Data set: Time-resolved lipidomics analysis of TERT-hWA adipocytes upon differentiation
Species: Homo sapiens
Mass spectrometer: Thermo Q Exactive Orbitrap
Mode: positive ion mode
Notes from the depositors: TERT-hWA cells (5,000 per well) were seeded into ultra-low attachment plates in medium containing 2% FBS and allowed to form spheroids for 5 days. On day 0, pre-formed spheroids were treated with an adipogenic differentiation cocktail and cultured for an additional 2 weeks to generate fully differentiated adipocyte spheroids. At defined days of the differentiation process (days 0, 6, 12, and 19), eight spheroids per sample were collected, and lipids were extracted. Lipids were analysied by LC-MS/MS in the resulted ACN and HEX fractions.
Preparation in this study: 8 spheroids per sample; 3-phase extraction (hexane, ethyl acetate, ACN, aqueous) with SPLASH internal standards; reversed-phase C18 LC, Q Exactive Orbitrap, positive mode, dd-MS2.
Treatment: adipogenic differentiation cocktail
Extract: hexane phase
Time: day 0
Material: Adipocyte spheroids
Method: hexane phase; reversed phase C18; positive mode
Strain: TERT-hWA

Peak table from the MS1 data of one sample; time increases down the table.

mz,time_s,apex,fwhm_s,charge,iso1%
759.535,767,6.2e4,13,-,-
337.235,767,4.4e4,118,-,-
678.528,770,1.7e5,13,-,-
597.487,770,1.4e5,13,-,-
299.258,770,1.4e5,16,-,-
346.333,770,1.1e5,11,-,-
588.559,770,9.9e4,11,-,-
740.641,770,8.8e4,11,-,-
733.538,770,8.8e4,16,-,-
625.508,770,8.1e4,13,-,-
329.158,770,6.9e4,128,-,-
448.291,770,6.1e4,123,-,-
450.358,770,5.3e4,120,-,-
380.280,770,5.2e4,112,-,-
591.401,770,5.2e4,19,-,-
674.775,770,4.5e4,30,-,-
407.283,770,3.9e4,22,-,-
366.264,770,3.7e4,19,-,-
845.801,770,3.7e4,27,-,-
416.374,772,2.1e5,373,-,-
414.184,772,1.6e5,578,-,-
271.116,772,7.8e4,123,-,-
327.178,772,4.9e4,112,-,-
300.181,772,4.8e4,134,-,-
295.116,775,4.4e4,110,-,-
397.184,775,3.5e4,22,-,-
488.504,778,8.1e4,21,-,-
267.158,778,5.9e4,404,-,-
339.142,778,4.6e4,115,-,-
573.436,783,1.1e5,22,-,-
465.378,783,8.4e4,362,-,-
630.805,783,5.7e4,209,-,-
548.640,786,1.3e5,16,-,-
1099.903,786,1.1e5,16,-,-
938.781,786,9.0e4,13,-,-
762.821,786,8.3e4,903,-,-
448.350,786,7.0e4,27,-,-
479.394,786,6.9e4,19,-,-
415.186,786,6.0e4,147,-,-
276.119,786,5.7e4,175,-,-
417.378,786,5.6e4,217,-,-
698.792,786,5.4e4,64,-,-
489.877,786,5.4e4,40,-,-
373.139,786,5.0e4,137,-,-
495.834,786,4.8e4,357,-,-
618.544,789,1.8e5,19,1,43
782.520,789,1.5e5,11,-,-
393.289,789,1.3e5,22,-,-
818.782,789,1.0e5,1018,-,-
400.828,789,9.9e4,167,-,-
540.480,789,8.7e4,13,-,-
723.514,789,8.6e4,22,-,-
462.147,789,6.5e4,139,-,-
389.346,789,5.5e4,215,-,-
538.801,789,5.5e4,201,-,-
283.175,789,4.5e4,115,-,-
309.168,789,4.3e4,123,-,-
272.222,789,4.1e4,139,-,-
344.035,789,4.0e4,19,-,-
776.561,791,1.7e5,11,-,-
781.516,791,1.7e5,11,-,-
623.503,791,1.6e5,24,1,39
604.566,791,1.3e5,19,-,-
1083.929,791,1.1e5,16,-,-
763.554,791,9.4e4,30,-,-
514.876,791,7.1e4,682,-,-
635.881,791,6.7e4,247,-,-
377.327,791,6.4e4,156,-,-
536.803,791,6.3e4,1026,-,-
253.216,791,6.2e4,40,-,-
384.348,791,5.5e4,27,-,-
604.790,791,5.2e4,386,-,-
376.233,791,5.1e4,142,-,-
751.563,791,4.9e4,49,-,-
311.185,791,4.5e4,38,-,-
284.994,791,4.3e4,22,-,-
786.253,794,1.4e5,11,-,-
1100.907,794,8.2e4,13,-,-
295.227,794,5.9e4,204,-,-
330.170,794,5.4e4,30,-,-
820.779,794,4.5e4,27,-,-
943.737,797,1.5e5,32,1,69
454.294,797,1.0e5,166,-,-
722.515,797,8.1e4,16,-,-
777.813,797,6.7e4,863,-,-
352.234,797,5.1e4,295,-,-
672.776,797,5.0e4,22,-,-
727.469,799,9.4e4,11,-,-
366.264,799,4.4e4,24,-,-
594.510,802,2.0e5,14,1,36
622.542,802,1.0e5,11,-,-
583.597,802,8.1e4,102,-,-
601.472,802,4.9e4,24,-,-
739.433,805,1.5e5,13,1,62
755.408,805,1.2e5,13,-,-
766.579,808,1.6e5,14,-,-
759.476,808,1.4e5,11,-,-
776.534,808,7.3e4,11,-,-
652.673,810,1.3e5,13,1,42
659.501,810,1.2e5,13,-,-
639.660,810,5.9e4,16,-,-
683.503,813,1.1e5,11,-,-
596.609,813,9.5e4,13,-,-
818.190,816,2.1e5,19,-,-
819.190,816,1.9e5,19,1,72
633.486,816,1.3e5,13,-,-
304.212,818,4.5e4,29,-,-
583.450,821,8.5e4,16,-,-
783.534,821,8.0e4,16,-,-
778.578,821,7.4e4,16,-,-
327.382,821,4.6e4,56,-,-
309.168,824,5.0e4,43,-,-
502.520,824,4.6e4,19,-,-
845.800,824,4.2e4,37,-,-
586.541,826,7.7e4,13,-,-
334.223,826,6.0e4,226,-,-
470.813,826,5.2e4,231,-,-
283.190,826,3.6e4,32,-,-
708.820,829,4.5e4,43,-,-
328.321,829,4.1e4,37,-,-
726.287,832,1.9e5,13,1,58
325.221,832,1.6e5,324,-,-
255.121,832,4.4e4,11,-,-
480.159,832,4.1e4,37,-,-
575.317,834,1.3e5,14,-,-
368.426,834,5.9e4,140,-,-
309.131,834,4.7e4,59,-,-
258.170,834,4.6e4,73,-,-
455.314,834,4.5e4,43,-,-
954.756,834,4.4e4,83,-,-
296.244,834,3.8e4,27,-,-
320.244,834,3.4e4,30,-,-
252.217,837,5.2e4,306,-,-
682.487,837,4.3e4,11,-,-
406.330,837,3.6e4,24,-,-
646.615,840,9.6e4,21,1,57
283.116,840,4.5e4,40,-,-
265.142,840,4.0e4,48,-,-
563.822,840,3.6e4,16,-,-
668.596,842,1.5e5,21,1,46
367.173,842,4.1e4,59,-,-
271.190,842,4.1e4,37,-,-
804.594,845,1.5e5,13,1,65
797.628,845,1.4e5,21,1,42
792.672,845,1.1e5,21,1,54
781.518,845,8.2e4,11,-,-
327.178,845,5.3e4,67,-,-
373.140,845,4.3e4,35,-,-
776.563,848,7.9e4,11,-,-
268.155,850,5.6e4,525,-,-
381.189,850,4.9e4,46,-,-
316.176,850,4.4e4,35,-,-
335.175,850,4.3e4,65,-,-
669.544,853,7.6e4,11,-,-
664.589,853,6.3e4,13,-,-
771.612,853,5.6e4,11,-,-
513.372,853,4.7e4,32,-,-
792.558,856,7.0e4,11,-,-
269.075,856,5.5e4,59,-,-
408.311,856,4.0e4,19,-,-
281.136,858,4.5e4,56,-,-
439.872,858,4.0e4,27,-,-
783.532,861,1.5e5,11,-,-
616.565,861,1.3e5,13,-,-
594.582,861,1.3e5,13,-,-
799.507,861,1.1e5,11,-,-
787.843,861,4.5e4,86,-,-
495.835,861,4.4e4,19,-,-
427.847,861,4.4e4,16,-,-
274.171,861,4.2e4,16,-,-
642.582,864,1.1e5,14,-,-
620.597,864,9.3e4,11,-,-
399.179,864,7.1e4,306,-,-
393.288,864,6.5e4,22,-,-
263.082,864,6.4e4,661,-,-
489.877,864,6.0e4,35,-,-
667.688,864,5.4e4,11,-,-
304.212,864,4.9e4,94,-,-
888.767,864,4.7e4,70,-,-
776.807,864,4.6e4,40,-,-
299.258,864,4.1e4,70,-,-
648.417,867,1.8e5,11,-,-
648.535,867,8.6e4,11,-,-
648.389,867,8.0e4,11,-,-
710.518,867,6.2e4,89,-,-
560.421,867,6.1e4,14,-,-
505.364,867,5.5e4,113,-,-
470.246,867,5.4e4,38,-,-
766.581,867,4.8e4,14,-,-
261.131,867,4.4e4,78,-,-
544.473,869,2.0e5,14,-,-
271.033,869,7.4e4,220,-,-
456.230,869,5.7e4,269,-,-
479.395,869,5.6e4,22,-,-
736.543,869,5.3e4,62,-,-
350.218,869,5.2e4,276,-,-
682.489,869,4.6e4,54,-,-
258.207,869,4.4e4,56,-,-
312.253,869,4.3e4,22,-,-
572.504,872,6.9e4,11,-,-
751.565,872,5.5e4,16,-,-
1032.773,872,5.2e4,132,-,-
656.597,875,8.6e4,11,-,-
276.217,875,4.4e4,70,-,-
322.296,875,3.7e4,30,-,-
597.465,878,7.7e4,11,-,-
276.181,878,4.1e4,59,-,-
851.562,880,1.7e5,14,-,-
889.518,880,1.4e5,14,-,-
375.214,880,4.0e4,16,-,-
274.189,880,3.6e4,24,-,-
792.593,886,1.7e5,11,1,54
705.488,886,8.4e4,11,-,-
271.189,886,4.3e4,43,-,-
708.820,886,3.9e4,16,-,-
400.903,891,5.5e4,307,-,-
702.537,894,4.7e4,62,-,-
420.969,896,4.3e4,46,-,-
845.800,896,4.1e4,19,-,-
640.589,902,1.9e5,16,1,40
355.281,902,4.0e4,21,-,-
688.201,902,3.9e4,48,-,-
279.180,902,3.8e4,27,-,-
694.719,904,7.5e4,16,-,-
661.517,904,7.1e4,11,-,-
674.775,907,4.0e4,29,-,-
383.169,910,4.4e4,51,-,-
420.260,910,4.3e4,80,-,-
253.216,910,4.2e4,67,-,-
320.243,910,3.9e4,43,-,-
751.564,910,3.9e4,27,-,-
614.573,912,9.5e4,11,-,-
635.504,912,4.5e4,11,-,-
344.035,912,4.0e4,43,-,-
417.378,912,3.9e4,32,-,-
305.252,915,5.0e4,40,-,-
330.170,915,4.2e4,40,-,-
849.547,918,1.8e5,13,1,64
367.227,918,1.7e5,13,-,-
562.521,918,1.3e5,19,1,43
950.667,918,1.1e5,13,-,-
927.591,918,7.8e4,11,-,-
630.619,918,7.1e4,11,-,-
489.395,918,7.0e4,13,-,-
381.341,918,4.0e4,51,-,-
448.351,920,4.2e4,21,-,-
593.434,923,1.4e5,13,-,-
600.536,923,9.6e4,11,-,-
529.463,923,5.9e4,19,-,-
366.264,923,4.4e4,24,-,-
305.246,923,4.2e4,38,-,-
462.147,926,5.2e4,161,-,-
845.801,926,4.3e4,27,-,-
505.365,928,3.4e4,27,-,-
269.075,931,5.2e4,153,-,-
799.644,931,4.7e4,19,-,-
322.296,931,4.7e4,48,-,-
538.801,931,4.6e4,72,-,-
427.246,931,4.2e4,59,-,-
319.285,931,4.1e4,29,-,-
606.788,931,4.0e4,46,-,-
799.508,934,1.4e5,14,1,56
806.610,934,7.8e4,11,-,-
488.956,934,3.8e4,37,-,-
420.969,942,4.4e4,27,-,-
489.395,947,1.4e5,19,-,-
490.401,947,8.1e4,13,-,-
672.623,947,6.2e4,19,-,-
672.778,947,4.6e4,30,-,-
276.217,947,4.5e4,62,-,-
826.657,953,1.5e5,13,-,-
819.555,953,1.2e5,11,-,-
271.190,953,4.4e4,32,-,-
921.604,955,1.0e5,11,-,-
272.259,955,4.7e4,708,-,-
481.332,958,1.6e5,11,-,-
789.580,958,1.4e5,13,1,48
768.651,958,8.4e4,32,-,-
926.667,958,7.3e4,11,-,-
300.181,958,4.7e4,212,-,-
293.136,958,4.5e4,46,-,-
258.170,961,4.6e4,113,-,-
806.610,963,1.3e5,13,-,-
261.131,966,5.1e4,91,-,-
341.194,966,3.9e4,43,-,-
830.808,969,5.3e4,250,-,-
536.879,969,4.0e4,43,-,-
350.218,971,4.2e4,27,-,-
646.612,974,5.5e4,11,-,-
834.641,977,1.5e5,13,1,74
839.596,977,1.3e5,13,-,-
855.570,977,1.0e5,11,-,-
481.285,977,9.2e4,578,-,-
693.837,977,5.0e4,65,-,-
636.630,979,1.4e5,19,1,48
293.210,982,4.1e4,43,-,-
884.620,985,1.1e5,14,-,-
889.575,985,8.5e4,14,-,-
381.341,985,4.8e4,134,-,-
685.518,988,1.7e5,19,1,39
692.620,988,1.3e5,16,1,36
943.586,988,7.9e4,13,-,-
545.458,988,6.3e4,13,-,-
276.181,988,4.6e4,91,-,-
688.522,988,4.6e4,19,-,-
409.272,990,6.7e4,221,-,-
427.847,990,4.7e4,134,-,-
295.943,990,4.1e4,67,-,-
647.559,993,1.3e5,13,-,-
642.604,993,5.7e4,11,-,-
318.119,993,4.6e4,27,-,-
346.032,993,3.8e4,29,-,-
338.232,996,5.1e4,21,-,-
283.190,996,5.0e4,118,-,-
427.246,996,4.8e4,48,-,-
513.372,996,4.4e4,129,-,-
277.178,996,3.9e4,35,-,-
383.169,998,4.8e4,75,-,-
536.879,998,4.0e4,32,-,-
555.177,998,3.9e4,35,-,-
274.171,1001,4.8e4,19,-,-
332.916,1004,6.2e4,701,-,-
635.880,1004,4.7e4,24,-,-
258.207,1004,4.0e4,32,-,-
289.178,1006,3.9e4,13,-,-
672.778,1009,3.8e4,16,-,-
305.245,1012,4.8e4,59,-,-
803.545,1012,3.9e4,38,-,-
439.872,1012,3.9e4,16,-,-
628.194,1014,3.9e4,32,-,-
688.601,1017,1.5e5,13,-,-
632.634,1017,1.4e5,13,1,56
920.313,1017,1.3e5,13,-,-
921.314,1017,1.2e5,13,1,85
377.327,1017,4.7e4,83,-,-
279.180,1017,4.4e4,30,-,-
674.775,1017,4.0e4,24,-,-
350.218,1017,3.7e4,19,-,-
737.574,1020,2.1e5,14,1,48
732.618,1020,1.5e5,14,-,-
397.184,1020,4.6e4,129,-,-
293.136,1020,4.1e4,43,-,-
556.944,1020,3.8e4,27,-,-
384.348,1020,3.7e4,21,-,-
272.222,1025,5.1e4,226,-,-
278.132,1025,4.4e4,89,-,-
351.178,1025,4.1e4,30,-,-
699.597,1028,8.9e4,11,-,-
721.578,1028,7.6e4,13,-,-
285.243,1028,5.1e4,24,-,-
1042.752,1031,1.9e5,13,1,61
750.640,1031,1.2e5,16,-,-
393.288,1031,8.3e4,59,-,-
686.643,1031,8.1e4,29,-,-
479.394,1031,5.1e4,80,-,-
379.253,1031,4.2e4,27,-,-
953.683,1031,4.2e4,16,-,-
968.713,1033,1.4e5,13,1,86
909.639,1033,1.4e5,11,-,-
1030.714,1033,9.3e4,11,-,-
946.585,1033,8.9e4,21,-,-
327.382,1036,5.2e4,67,-,-
538.165,1036,4.8e4,45,-,-
274.171,1039,6.1e4,237,-,-
888.767,1039,4.9e4,59,-,-
315.150,1039,4.2e4,19,-,-
735.629,1041,1.8e5,13,-,-
924.651,1041,1.4e5,29,1,75
258.207,1041,5.1e4,64,-,-
845.800,1041,4.8e4,120,-,-
420.260,1041,3.9e4,24,-,-
929.607,1044,2.1e5,16,1,77
945.581,1044,7.3e4,38,-,-
438.349,1044,5.3e4,21,-,-
613.184,1044,4.4e4,72,-,-
631.810,1044,4.4e4,72,-,-
385.154,1047,7.1e4,556,-,-
429.320,1049,5.6e4,254,-,-
563.822,1052,4.8e4,155,-,-
828.811,1055,1.5e5,672,-,-
987.685,1055,1.3e5,13,1,66
278.132,1057,4.8e4,45,-,-
285.243,1057,4.2e4,13,-,-
320.244,1060,4.6e4,112,-,-
448.351,1060,3.8e4,29,-,-
820.779,1063,5.6e4,425,-,-
327.382,1065,4.9e4,43,-,-
1072.741,1068,6.8e4,24,-,-
304.212,1068,4.6e4,29,-,-
606.788,1068,4.4e4,51,-,-
394.302,1071,8.9e4,363,-,-
442.302,1073,8.4e4,500,-,-
465.378,1073,4.8e4,43,-,-
309.284,1073,4.6e4,90,-,-
489.877,1073,4.1e4,40,-,-
672.526,1073,4.1e4,48,-,-
672.779,1073,3.9e4,21,-,-
283.176,1076,5.0e4,161,-,-
322.223,1076,4.6e4,340,-,-
334.223,1078,5.0e4,53,-,-
